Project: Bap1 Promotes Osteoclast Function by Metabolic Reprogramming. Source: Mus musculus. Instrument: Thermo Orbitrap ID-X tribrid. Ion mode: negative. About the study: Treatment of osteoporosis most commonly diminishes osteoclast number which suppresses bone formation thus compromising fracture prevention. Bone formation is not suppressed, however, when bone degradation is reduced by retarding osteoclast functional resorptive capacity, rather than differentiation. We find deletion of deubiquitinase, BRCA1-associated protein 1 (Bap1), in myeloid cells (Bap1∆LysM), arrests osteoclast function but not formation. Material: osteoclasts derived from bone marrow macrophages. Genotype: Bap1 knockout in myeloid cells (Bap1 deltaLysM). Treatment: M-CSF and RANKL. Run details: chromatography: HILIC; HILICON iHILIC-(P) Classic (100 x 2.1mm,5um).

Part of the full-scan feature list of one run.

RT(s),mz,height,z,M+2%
69,766.519,2.7e4,-,-
69,165.041,2.7e4,-,-
69,846.581,2.7e4,1,-
69,335.110,2.6e4,-,-
69,178.062,2.1e4,-,-
69,237.092,1.6e4,-,-
69,233.103,1.5e4,-,-
69,227.093,1.2e4,-,-
69,149.009,1.1e4,-,-
69,117.019,1.0e4,-,-
69,167.071,8.5e3,-,-
69,158.072,8.2e3,-,-
69,204.981,6.0e3,-,-
69,270.813,4.6e3,-,-
71,209.046,3.5e4,-,-
71,117.056,3.4e4,-,-
71,89.024,2.7e4,-,-
71,464.315,2.6e4,-,-
71,144.057,2.3e4,-,-
71,286.177,2.1e4,-,-
71,159.103,2.0e4,-,-
71,94.997,1.9e4,-,-
71,138.020,1.2e4,-,-
71,115.030,1.2e4,-,-
71,99.045,1.2e4,-,-
71,203.093,1.2e4,-,-
71,117.046,1.1e4,-,-
71,134.072,1.1e4,-,-
71,116.072,1.1e4,-,-
71,189.077,1.0e4,-,-
71,337.090,1.0e4,-,-
71,94.030,8.4e3,-,-
71,481.246,8.1e3,-,-
71,202.054,7.6e3,-,-
71,530.326,7.1e3,-,-
71,146.072,6.4e3,-,-
71,343.199,6.1e3,-,-
71,118.030,3.7e3,-,-
73,763.558,3.6e4,1,-
73,132.057,2.8e4,-,-
73,105.046,2.4e4,-,-
73,761.544,2.1e4,1,-
73,151.040,2.0e4,-,-
73,221.093,1.9e4,-,-
73,131.035,1.7e4,-,-
73,82.030,1.5e4,-,-
73,158.061,1.5e4,-,-
73,159.068,1.5e4,-,-
73,171.023,1.5e4,-,-
73,123.056,1.4e4,-,-
73,99.009,1.4e4,-,-
73,764.513,1.3e4,-,-
73,134.036,1.2e4,-,-
73,735.531,1.2e4,-,-
73,148.052,1.1e4,-,-
73,142.041,1.1e4,-,-
73,127.040,1.1e4,-,-
73,314.209,9.9e3,-,-
73,111.045,9.2e3,-,-
73,79.030,9.0e3,-,-
73,132.020,8.2e3,-,-
73,121.031,7.6e3,-,-
73,778.518,7.4e3,-,-
73,135.056,6.2e3,-,-
73,170.082,6.0e3,-,-
73,156.001,5.8e3,-,-
73,219.087,3.1e3,-,-
74,159.085,2.7e4,-,-
74,109.041,2.7e4,-,-
74,476.279,2.6e4,-,-
74,763.564,2.1e4,1,-
74,85.004,1.8e4,-,-
74,108.020,1.6e4,-,-
74,143.035,1.5e4,-,-
74,227.104,1.1e4,-,-
74,133.992,9.4e3,-,-
74,167.046,9.3e3,-,-
74,157.052,9.2e3,-,-
74,764.559,8.8e3,-,-
74,93.046,7.8e3,-,-
74,68.996,7.1e3,-,-
74,200.038,6.7e3,-,-
74,450.299,6.5e3,-,-
74,77.014,5.9e3,-,-
74,160.051,5.9e3,-,-
74,162.067,4.8e3,-,-
74,112.004,4.2e3,-,-
76,178.027,3.2e4,-,-
76,357.062,3.0e4,-,-
76,450.263,2.6e4,-,-
76,180.034,2.6e4,-,-
76,868.574,1.7e4,-,-
76,145.052,1.5e4,-,-
76,146.908,1.2e4,-,-
76,169.062,1.2e4,-,-
76,133.041,1.0e4,-,-
76,229.145,9.6e3,-,-
76,482.255,6.8e3,-,-
76,125.024,6.6e3,-,-
76,203.050,5.9e3,-,-
